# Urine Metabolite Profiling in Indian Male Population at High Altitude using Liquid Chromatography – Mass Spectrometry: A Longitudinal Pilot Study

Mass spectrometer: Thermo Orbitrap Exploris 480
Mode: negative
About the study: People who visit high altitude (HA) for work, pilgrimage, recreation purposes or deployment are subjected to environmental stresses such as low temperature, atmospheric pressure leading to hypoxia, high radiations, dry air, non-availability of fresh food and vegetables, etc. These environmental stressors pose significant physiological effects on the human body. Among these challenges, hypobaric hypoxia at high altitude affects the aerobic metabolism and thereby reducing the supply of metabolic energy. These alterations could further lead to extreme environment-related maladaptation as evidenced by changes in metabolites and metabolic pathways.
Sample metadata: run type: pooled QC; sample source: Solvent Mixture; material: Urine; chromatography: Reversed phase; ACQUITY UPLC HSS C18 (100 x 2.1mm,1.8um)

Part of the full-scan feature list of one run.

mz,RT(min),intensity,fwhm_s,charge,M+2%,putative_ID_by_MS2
243.0613,0.97,1.4e8,5,1,1,Pseudouridine; C9H12N2O6 [M-H]-
224.0226,0.97,4.0e7,6,1,5,C6H10NO6S-
145.0138,0.97,3.8e7,5,1,-,C5H5O5-
111.0085,1.00,1.4e8,3,1,2,
355.0340,1.00,2.2e7,5,1,-,
310.9680,1.01,2.9e7,4,1,-,
405.0271,1.01,2.6e7,5,1,-,C18H13O9S-
191.0191,1.03,1.6e9,6,1,1,C6H7O7-
111.0086,1.03,2.8e8,5,1,1,
192.0224,1.03,1.1e8,6,1,2,
173.0085,1.03,5.8e7,8,-,-,C6H5O6-
359.0467,1.05,1.7e7,5,1,-,
335.0483,1.06,1.0e8,5,1,-,C10H7N8O6-
264.9875,1.06,5.6e7,7,1,5,
173.9860,1.06,2.3e7,4,-,-,
167.0205,1.08,2.9e8,6,1,1,C5H3N4O3-
112.9854,1.10,8.0e7,4,1,-,
133.0503,1.10,3.1e7,5,-,-,C5H9O4-
128.0350,1.11,1.3e8,6,1,-,C5H6NO3-
119.0347,1.11,2.8e7,4,-,-,C4H7O4-
147.0295,1.11,1.8e7,6,1,-,
178.0503,1.13,2.4e7,6,-,-,C9H8NO3-
195.0325,1.13,2.4e7,5,-,-,C6H11O5S-
231.0978,1.13,2.3e7,6,1,-,C9H15N2O5-
160.0610,1.16,3.2e7,11,1,-,C6H11NO4 [M-H]-
133.0503,1.16,2.9e7,8,1,-,C5H9O4-
405.0271,1.18,1.6e7,7,1,-,
111.0086,1.19,1.7e8,7,-,-,C5H3O3-
119.0347,1.19,2.3e7,9,-,-,C4H7O4-
320.0612,1.21,6.5e7,5,1,2,C11H14NO10-
302.0507,1.21,4.8e7,5,1,-,C11H12NO9-
418.0281,1.21,4.4e7,5,1,4,
189.0399,1.23,3.4e7,6,1,-,C7H9O6-
205.0346,1.23,2.2e7,5,1,-,
129.0190,1.24,5.4e7,5,-,-,C5H5O4-
178.0503,1.24,2.8e7,17,-,-,C9H8NO3-
151.0257,1.24,1.7e7,4,-,-,
173.0085,1.27,2.4e8,4,1,-,
147.0295,1.27,3.6e7,6,1,4,Citramalic acid; C5H8O5 [M-H]-
285.0606,1.27,1.8e7,11,1,-,
129.0190,1.29,2.4e8,6,-,-,C5H5O4-
119.0347,1.32,2.1e7,12,-,-,C4H7O4-
249.0065,1.34,2.0e7,6,1,5,C8H9O7S-
174.0119,1.34,2.0e7,8,1,-,
246.0432,1.37,3.0e7,5,1,4,C9H12NO5S-
222.9909,1.39,1.7e8,6,1,4,C6H7O7S-
320.0612,1.39,2.0e7,8,1,-,
302.0507,1.39,1.6e7,8,1,-,
381.0481,1.42,6.1e7,6,1,5,C13H17O11S-
225.0620,1.42,2.8e7,11,1,-,
206.0484,1.42,2.4e7,8,1,4,C7H12NO4S-
205.0346,1.44,7.7e7,6,1,1,C7H9O7-
128.0350,1.44,1.7e7,7,-,-,
117.0191,1.48,3.2e7,19,1,-,C4H5O4-
178.0503,1.48,2.4e7,4,-,-,C9H8NO3-
190.9649,1.50,4.9e7,5,1,4,C5H3O6S-
204.9805,1.50,3.8e7,6,1,5,C6H5O6S-
119.0348,1.50,1.6e7,8,-,-,C4H7O4-
188.0016,1.52,1.6e8,4,1,3,C6H6NO4S-
161.0450,1.52,7.1e7,8,1,1,Meglutol; C6H10O5 [M-H]-
119.0347,1.53,1.6e7,34,-,-,C4H7O4-
214.0171,1.55,9.9e7,5,1,5,C8H8NO4S-
192.9805,1.56,2.0e8,5,1,3,C5H5O6S-
103.0399,1.56,3.0e7,5,1,-,C4H7O3-
178.0503,1.56,2.5e7,5,-,-,C9H8NO3-
263.0220,1.58,1.0e8,6,1,5,C9H11O7S-
232.0276,1.63,8.5e7,6,1,4,C8H10NO5S-
493.0573,1.65,4.3e7,5,1,8,C17H21N2O11S2-
117.0191,1.65,2.5e7,5,-,-,C4H5O4-
205.0345,1.65,2.5e7,6,-,-,2-methylcitrate; C7H10O7 [M-H]-
216.0327,1.65,1.8e7,4,1,3,
260.0224,1.66,3.1e8,12,1,5,C9H10NO6S-
521.0521,1.66,4.3e7,9,1,9,C18H21N2O12S2-
178.0503,1.66,2.5e7,9,-,-,C9H8NO3-
178.0503,1.71,2.5e7,27,-,-,C9H8NO3-
144.0662,1.73,5.4e7,7,1,1,4-acetamidobutanoate; C6H11NO3 [M-H]-
319.0659,1.74,6.2e7,13,1,3,C12H15O10-
188.9856,1.76,2.2e8,6,1,5,C6H5O5S-
215.1029,1.81,3.0e8,7,1,1,C9H16N2O4 [M-H]-
205.0345,1.81,1.3e8,12,1,1,2-methylcitrate; C7H10O7 [M-H]-
328.0440,1.81,2.5e7,5,-,-,
125.0241,1.82,2.8e7,10,1,-,
204.9805,1.84,3.0e8,5,1,5,C6H5O6S-
181.0361,1.86,3.3e7,5,1,-,
177.0095,1.87,1.9e7,6,1,-,
218.0484,1.89,2.6e7,8,1,5,
182.0452,1.91,1.8e8,6,1,1,
324.0713,1.91,3.3e7,11,1,2,C14H14NO8-
271.0925,1.91,2.1e7,9,1,-,C11H15N2O6-
219.0766,1.91,1.8e7,6,1,-,C11H11N2O3-
234.9909,1.91,1.8e7,6,1,4,C7H7O7S-
298.0413,1.92,5.3e7,10,1,10,C9H16NO6S2-
177.0095,1.92,1.6e7,7,1,7,
147.0658,1.96,3.2e7,8,1,1,C6H11O4-
187.1081,2.00,2.1e7,6,1,-,C8H15N2O3-
230.1137,2.02,4.6e7,8,1,-,
197.0448,2.04,3.5e7,12,1,1,C9H9O5-
216.0869,2.04,3.1e7,7,1,-,C9H14NO5-
129.0190,2.04,2.9e7,8,1,-,C5H5O4-
180.0520,2.07,3.4e7,5,1,-,
177.0221,2.12,1.1e8,9,1,5,
125.0241,2.12,1.8e7,5,-,-,
180.0521,2.12,1.7e7,5,1,-,
220.9753,2.13,3.8e7,5,1,5,C6H5O7S-
305.0535,2.13,2.2e7,6,1,32,
181.0360,2.15,2.8e7,3,-,-,C6H5N4O3-
489.0802,2.17,2.3e7,5,1,-,
218.9960,2.20,7.2e8,7,1,4,C7H7O6S-
401.0392,2.20,6.7e7,5,1,4,
147.0658,2.20,1.6e7,7,-,-,C6H11O4-
181.0360,2.22,1.5e8,6,1,1,C6H5N4O3-
363.0792,2.22,1.8e7,5,1,-,C12H11N8O6-
218.0485,2.23,9.7e7,7,1,5,
315.0710,2.25,2.3e7,7,1,-,
215.1029,2.25,2.2e7,7,1,-,C9H15N2O4-
508.1301,2.26,3.8e7,5,1,3,
545.1426,2.28,3.1e7,6,1,4,
191.0013,2.28,2.0e7,7,1,7,
546.0902,2.28,1.8e7,6,1,-,
249.0064,2.30,3.4e7,7,1,5,C8H9O7S-
117.0554,2.30,2.9e7,7,-,-,C5H9O3-
263.0220,2.30,1.7e7,7,1,-,
326.0869,2.32,5.1e8,13,1,2,Acetaminophen glucuronide; C14H17NO8 [M-H]-
424.0540,2.32,2.1e7,12,1,5,
234.9908,2.32,1.7e7,7,1,6,
653.1812,2.33,5.4e8,10,1,8,C28H33N2O16-
980.2750,2.33,2.9e7,8,1,15,
117.0555,2.33,2.7e7,7,1,-,C5H9O3-
191.0554,2.36,6.6e7,8,1,-,C7H11O6-
566.1718,2.36,3.2e7,6,1,6,
175.0241,2.36,2.0e7,13,1,-,C6H7O6-
178.0503,2.49,2.4e7,35,-,-,C9H8NO3-
165.0412,2.49,1.7e7,3,-,-,C6H5N4O2-
165.0412,2.54,4.9e7,5,1,1,C6H5N4O2-
283.0674,2.54,4.2e7,6,1,1,
197.8072,2.56,1.6e7,15,-,-,
187.0242,2.58,2.3e7,8,1,2,C7H7O6-
264.0537,2.58,2.0e7,7,1,5,C9H14NO6S-
143.0346,2.58,1.8e7,8,1,-,C6H7O4-
220.0640,2.61,4.5e7,6,1,4,C8H14NO4S-
188.9856,2.62,7.0e7,6,1,4,C6H5O5S-
245.1133,2.62,1.9e7,13,1,2,C10H17N2O5-
197.0673,2.64,2.6e7,6,1,1,
218.9960,2.72,1.6e8,7,1,4,C7H7O6S-
296.0990,2.75,2.4e7,7,1,-,
381.0118,2.77,4.3e7,12,1,4,C12H13O12S-
246.0068,2.80,3.0e8,7,1,5,C8H8NO6S-
298.0413,2.80,2.1e7,8,1,10,C9H16NO6S2-
165.0412,2.84,7.7e7,5,1,13,C6H5N4O2-
178.0503,2.89,2.1e7,7,1,-,C9H8NO3-
204.9804,2.92,5.9e8,11,1,4,C6H5O6S-
205.9837,2.92,4.1e7,11,1,4,
220.9753,2.92,1.6e7,8,1,6,C6H5O7S-
193.0612,2.97,2.4e7,7,1,2,C9H9N2O3-
168.0296,2.97,2.2e7,4,-,-,N-(2-furoyl)glycine; C7H7NO4 [M-H]-
359.0541,2.98,3.0e7,8,1,4,C13H15N2O8S-
161.0814,2.98,2.0e7,8,1,-,C7H13O4-
178.0503,3.01,2.1e7,9,-,-,C9H8NO3-
168.0296,3.03,6.7e7,7,1,1,N-(2-furoyl)glycine; C7H7NO4 [M-H]-
365.1339,3.05,4.5e7,13,1,-,
209.0559,3.05,3.9e7,8,1,1,C9H9N2O4-
131.0346,3.06,4.5e7,8,1,1,C5H7O4-
232.9752,3.14,1.3e8,7,1,5,C7H5O7S-
327.0935,3.14,1.9e7,8,1,-,C12H15N4O7-
227.9964,3.18,1.7e8,8,1,4,C8H6NO5S-
206.9961,3.19,1.3e8,8,1,4,C6H7O6S-
197.8072,3.19,1.7e7,17,1,50,
301.0554,3.23,3.0e7,12,1,2,C12H13O9-
178.0503,3.24,1.9e7,71,-,-,C9H8NO3-
215.1029,3.26,1.9e7,8,1,-,C9H15N2O4-
182.0275,3.28,6.1e7,8,1,4,C8H8NO2S-
269.0591,3.28,3.7e7,8,1,4,C11H13N2O4S-
230.0119,3.43,1.1e9,16,1,5,
150.0555,3.43,3.2e7,16,1,-,C8H8NO2-
233.0113,3.43,1.7e7,5,1,-,
461.0313,3.44,6.5e7,13,1,9,C16H17N2O10S2-
692.0506,3.44,2.2e7,11,1,13,
309.9686,3.46,3.3e7,12,1,3,C8H8NO8S2-
746.1266,3.54,2.6e7,6,1,7,
284.0877,3.56,1.7e7,6,1,-,
274.0017,3.59,3.6e7,14,1,5,
411.1076,3.64,1.9e7,5,1,-,C15H19N6O6S-
249.0620,3.66,1.9e7,5,1,-,
218.9960,3.68,1.3e8,12,1,5,C7H7O6S-
225.0872,3.68,4.0e7,7,1,-,
253.0820,3.69,3.3e7,6,1,-,C11H13N2O5-
214.0713,3.73,1.9e7,6,1,-,C9H12NO5-
232.0817,3.73,1.7e7,5,1,-,C9H14NO6-
188.9856,3.74,3.3e8,17,1,5,C6H5O5S-
218.1026,3.74,6.6e7,5,1,-,
189.9889,3.74,2.1e7,17,1,5,
279.0976,3.78,1.2e8,6,1,1,C13H15N2O5-
559.2025,3.78,2.2e7,4,1,6,C26H31N4O10-
315.0710,3.78,2.1e7,7,1,-,C13H15O9-
195.0516,3.79,3.6e7,3,1,-,
365.0169,3.79,1.6e7,12,-,-,C12H13O11S-
343.0657,3.83,4.3e7,7,1,2,
204.9804,3.84,6.3e7,8,1,5,C6H5O6S-
194.0451,3.89,2.8e8,6,1,1,4-Hydroxyhippuric acid; C9H9NO4 [M-H]-
100.0038,3.89,6.5e7,6,1,1,C3H2NO3-
421.1699,3.89,2.3e7,6,1,3,C18H29O11-
620.2438,3.89,2.2e7,4,1,-,
551.1499,3.93,2.1e7,4,1,-,
356.0973,3.94,1.7e8,5,1,2,C15H18NO9-
230.0120,3.94,3.4e7,7,-,-,C8H8NO5S-
713.2023,3.94,3.1e7,4,1,-,C30H37N2O18-
216.9804,3.97,1.6e8,8,1,4,
285.1446,3.97,3.5e7,5,1,-,C13H21N2O5-
373.1125,4.01,6.6e7,5,1,2,C16H21O10-
238.9680,4.01,2.6e7,5,1,10,C6H7O6S2-
349.0156,4.01,2.5e7,4,1,8,C11H13N2O7S2-
274.0381,4.02,2.1e7,5,1,4,C10H12NO6S-
249.0065,4.04,7.3e7,5,1,4,C8H9O7S-
310.1146,4.06,7.7e7,4,1,-,
233.0116,4.07,9.1e7,6,1,4,C8H9O6S-
261.0064,4.07,3.9e7,5,1,4,
227.1029,4.07,2.1e7,7,1,-,
307.0482,4.07,2.0e7,5,1,4,C11H15O8S-
357.0813,4.11,2.5e8,5,1,2,
303.0711,4.11,1.0e8,5,1,2,C12H15O9-
715.1703,4.11,3.2e7,4,1,9,C30H35O20-
277.0377,4.11,2.8e7,5,1,-,C10H13O7S-
382.0989,4.12,9.9e7,4,1,-,
189.0761,4.12,4.9e7,4,1,-,
740.1880,4.12,2.1e7,4,1,-,
187.0605,4.14,3.2e7,4,1,-,
158.0817,4.14,2.1e7,5,1,-,C7H12NO3-
227.9964,4.17,8.2e7,5,1,4,C8H6NO5S-
231.0865,4.17,2.3e7,5,1,-,
260.0224,4.19,3.2e8,6,1,4,C9H10NO6S-
145.0502,4.19,5.5e7,5,1,-,C6H9O4-
277.0013,4.21,3.3e7,6,1,5,
371.0969,4.21,2.5e7,5,1,-,
156.0661,4.21,2.2e7,5,1,-,C7H10NO3-
217.1073,4.21,1.8e7,9,1,-,
246.9908,4.22,3.6e8,6,1,4,C8H7O7S-
262.9857,4.22,1.4e8,6,1,4,C8H7O8S-
150.0556,4.22,2.4e7,4,-,-,
278.0693,4.24,2.2e8,5,1,4,C10H16NO6S-
194.0451,4.24,2.2e8,5,1,-,C9H8NO4-
389.0975,4.24,9.0e7,4,1,3,C18H17N2O8-
375.1282,4.26,3.2e7,5,1,-,C16H23O10-
299.0332,4.26,1.9e7,4,1,-,
145.0502,4.27,2.2e7,8,-,-,C6H9O4-
195.0516,4.29,1.7e8,4,1,-,
211.0604,4.29,2.6e7,5,1,-,
172.9907,4.31,7.4e8,4,-,-,C6H6O4S [M-H]-
369.0496,4.31,3.5e7,4,1,-,
253.1184,4.31,2.8e7,4,1,-,C12H17N2O4-
242.0119,4.32,2.3e7,5,1,7,C9H8NO5S-
172.9907,4.36,1.0e9,8,1,4,C6H6O4S [M-H]-
158.0817,4.36,2.4e7,4,1,-,C7H12NO3-
476.1326,4.36,1.9e7,5,1,-,
302.1347,4.37,1.7e7,6,1,-,C12H20N3O6-
246.9908,4.39,1.3e8,6,1,4,vanillic acid sulfateacid lactone; C8H8O7S [M-H]-
343.0657,4.41,7.8e7,5,1,2,
307.1024,4.41,4.6e7,4,1,-,C12H19O9-
505.0575,4.41,1.6e7,4,1,-,
282.0465,4.42,7.8e7,6,1,8,C9H16NO5S2-
324.0713,4.42,7.4e7,4,1,3,C14H14NO8-
456.0445,4.42,3.4e7,6,1,15,
227.1028,4.42,1.8e7,4,1,-,
187.0605,4.42,1.6e7,5,-,-,
181.0500,4.44,3.7e7,5,1,-,
544.0602,4.44,1.9e7,5,1,-,
261.0064,4.46,5.0e8,6,1,5,
157.0501,4.46,1.1e8,5,1,-,C7H9O4-
232.9752,4.46,3.1e7,8,1,5,C7H5O7S-
523.0202,4.46,2.9e7,5,1,8,C18H19O14S2-
283.1289,4.46,2.1e7,6,1,-,
339.0642,4.47,1.7e7,5,1,-,
230.9960,4.49,1.3e8,5,1,4,C8H7O6S-
242.0119,4.49,3.3e7,6,1,3,C9H8NO5S-
189.0762,4.49,1.6e7,4,1,-,
274.0381,4.51,6.7e7,7,1,4,C10H12NO6S-
246.0068,4.51,3.2e7,6,1,4,C8H8NO6S-
229.1185,4.52,3.4e7,5,1,-,C10H17N2O4-
324.0713,4.54,9.1e7,5,1,-,C14H14NO8-
224.0556,4.54,6.6e7,5,1,-,C10H10NO5-
216.9804,4.54,3.9e7,6,1,5,
259.1290,4.54,2.6e7,5,1,-,C11H19N2O5-
181.0500,4.56,7.0e7,5,1,-,
231.9912,4.56,2.8e7,5,1,5,
121.0292,4.56,2.4e7,4,-,-,
305.0324,4.56,1.7e7,5,1,-,
299.1237,4.58,5.5e8,5,1,1,C13H19N2O6-
370.0764,4.58,4.0e7,4,1,14,C15H16NO10-
143.0709,4.58,2.4e7,4,1,-,C7H11O3-
561.1374,4.58,2.2e7,4,1,-,
473.1216,4.58,2.2e7,5,1,4,
599.2549,4.59,3.2e7,4,1,-,C26H39N4O12-
187.0605,4.59,3.1e7,4,1,-,C8H11O5-
227.9963,4.61,2.2e7,8,1,4,C8H6NO5S-
354.0816,4.61,2.1e7,4,1,-,C15H16NO9-
178.0503,4.61,2.0e7,19,-,-,C9H8NO3-
270.0067,4.63,2.0e7,5,1,-,C10H8NO6S-
342.0816,4.63,1.8e7,4,1,-,C14H16NO9-
285.1445,4.64,8.6e7,4,1,-,C13H21N2O5-
357.0813,4.64,2.8e7,5,1,-,
222.0762,4.64,2.1e7,4,1,-,
218.9960,4.66,4.6e8,9,1,5,C7H7O6S-
249.0064,4.66,1.8e7,5,1,6,C8H9O7S-
230.9959,4.71,3.1e7,6,1,6,
204.0294,4.71,2.8e7,4,1,-,C10H6NO4-
748.1559,4.71,2.7e7,5,1,8,
256.1181,4.71,2.0e7,4,1,-,
228.0869,4.71,1.9e7,5,1,-,C10H14NO5-
230.0119,4.73,1.2e8,5,1,4,C8H8NO5S-
261.0064,4.74,1.5e8,6,1,5,
181.0500,4.74,3.5e7,5,1,-,
137.0604,4.74,1.9e7,5,1,-,
248.0588,4.78,7.5e8,5,1,5,C9H14NO5S-
128.0350,4.78,6.3e7,5,1,-,C5H6NO3-
162.0224,4.78,4.4e7,5,1,5,C5H8NO3S-
291.0169,4.78,1.9e7,5,1,-,C10H11O8S-
119.0169,4.79,1.7e7,6,-,-,
577.2163,4.81,2.0e7,4,1,-,C32H34FN2O5S-
328.1502,4.82,5.3e7,4,1,-,C14H22N3O6-
175.0605,4.84,2.0e8,5,1,1,
319.1023,4.84,1.7e8,4,1,2,C13H19O9-
153.0188,4.84,6.0e7,4,1,-,
338.0870,4.84,4.3e7,4,1,-,C15H16NO8-
299.1237,4.86,3.1e7,5,1,-,C13H19N2O6-
371.0968,4.86,1.9e7,5,1,-,
258.9908,4.87,1.2e8,5,1,4,C9H7O7S-
242.0483,4.87,2.6e7,5,1,-,
285.1445,4.89,9.0e7,5,1,-,C13H21N2O5-
411.1254,4.89,6.1e7,4,1,-,
723.2025,4.91,3.0e7,4,1,-,
571.0677,4.91,2.5e7,4,1,-,
182.0275,4.92,2.1e8,4,1,4,C8H8NO2S-
311.0696,4.92,2.1e8,4,1,5,
623.1464,4.92,1.1e8,4,1,9,
515.0780,4.92,6.3e7,5,1,7,
681.1582,4.92,4.4e7,4,1,-,
269.0656,4.92,1.9e7,6,1,-,
203.0012,4.94,2.6e8,7,1,5,C7H7O5S-
369.0812,4.94,7.1e7,4,1,-,
326.0869,4.94,2.0e7,5,1,-,
305.0325,4.96,7.8e7,7,1,5,
188.0346,4.97,9.0e7,5,1,-,C10H6NO3-
144.0450,4.97,4.3e7,5,-,-,
230.9960,4.99,1.2e8,5,1,4,C8H7O6S-
247.0272,5.01,1.3e8,4,1,5,C9H11O6S-
243.0323,5.01,4.7e7,5,1,-,
293.0148,5.01,2.2e7,4,-,-,
221.9624,5.01,1.8e7,4,-,-,
303.1438,5.01,1.7e7,5,-,-,
252.0867,5.01,1.7e7,5,-,-,
178.0503,5.02,2.3e9,6,1,1,C9H8NO3-
134.0608,5.02,1.5e8,6,1,-,C8H8NO-
379.0326,5.02,7.0e7,7,1,5,C13H15O11S-
357.1078,5.02,4.6e7,5,1,-,C18H17N2O6-
347.0970,5.02,3.0e7,4,1,-,
275.9995,5.04,6.4e7,6,1,12,C9H10NO5S2-
375.1282,5.04,3.3e7,6,1,-,
301.1281,5.04,1.8e7,5,-,-,
212.0015,5.06,2.9e9,8,1,4,Indoxyl sulfate; C8H7NO4S [M-H]-
261.0064,5.06,2.3e8,6,1,5,
233.0116,5.06,4.5e7,5,1,-,C8H9O6S-
213.0012,5.06,2.3e7,7,-,-,
588.1372,5.06,1.8e7,7,1,-,
330.0277,5.09,9.1e7,5,1,4,C12H12NO8S-
287.0220,5.09,4.0e7,6,1,-,C11H11O7S-
333.1179,5.11,4.6e7,4,1,-,C14H21O9-
258.9908,5.11,4.1e7,5,1,5,C9H7O7S-
546.1267,5.11,3.5e7,4,1,-,
308.0765,5.11,2.0e7,5,1,-,
425.0102,5.11,1.9e7,10,1,12,C16H13N2O8S2-
188.0921,5.12,2.9e7,4,-,-,C8H14NO4-
355.1020,5.14,1.9e7,5,1,9,C16H19O9-
516.1173,5.14,1.6e7,5,1,-,
260.0224,5.15,7.7e7,6,1,5,C9H10NO6S-
241.1184,5.17,1.9e8,4,1,-,C11H17N2O4-
454.1272,5.17,2.7e7,5,1,-,C19H24N3O8S-
305.0325,5.17,2.6e7,5,1,-,
134.0608,5.17,1.8e7,12,-,-,C8H8NO-
635.2071,5.22,5.3e7,5,1,-,
371.0968,5.22,2.5e7,8,1,-,
476.1114,5.24,2.2e8,7,1,4,
303.0169,5.24,1.7e8,5,1,6,
215.0011,5.24,4.4e7,5,-,-,
264.1001,5.24,2.0e7,5,-,-,
223.0603,5.24,1.9e7,5,1,-,
263.1027,5.25,2.3e9,6,1,1,C13H16N2O4 [M-H]-
527.2127,5.25,9.4e8,5,1,5,C26H31N4O8-
145.0614,5.25,1.1e8,7,1,2,
289.0377,5.27,3.3e7,4,1,-,
623.2071,5.27,2.1e7,5,-,-,
159.0657,5.29,8.2e7,7,1,-,
415.1229,5.29,3.4e7,5,1,-,
359.0969,5.29,1.7e7,4,1,-,
377.1438,5.30,1.8e7,8,1,-,
363.1646,5.32,1.6e7,8,1,-,
258.9908,5.34,1.4e8,5,1,4,C9H7O7S-
261.0871,5.34,4.9e7,5,1,-,C13H13N2O4-
242.9959,5.34,3.5e7,6,1,5,C9H7O6S-
275.0220,5.35,1.9e8,6,1,4,Dihydro-ferulic acid sulfate; C10H12O7S [M-H]-
203.0917,5.35,2.4e7,4,1,-,C9H15O5-
355.1020,5.37,3.6e7,5,1,-,C16H19O9-
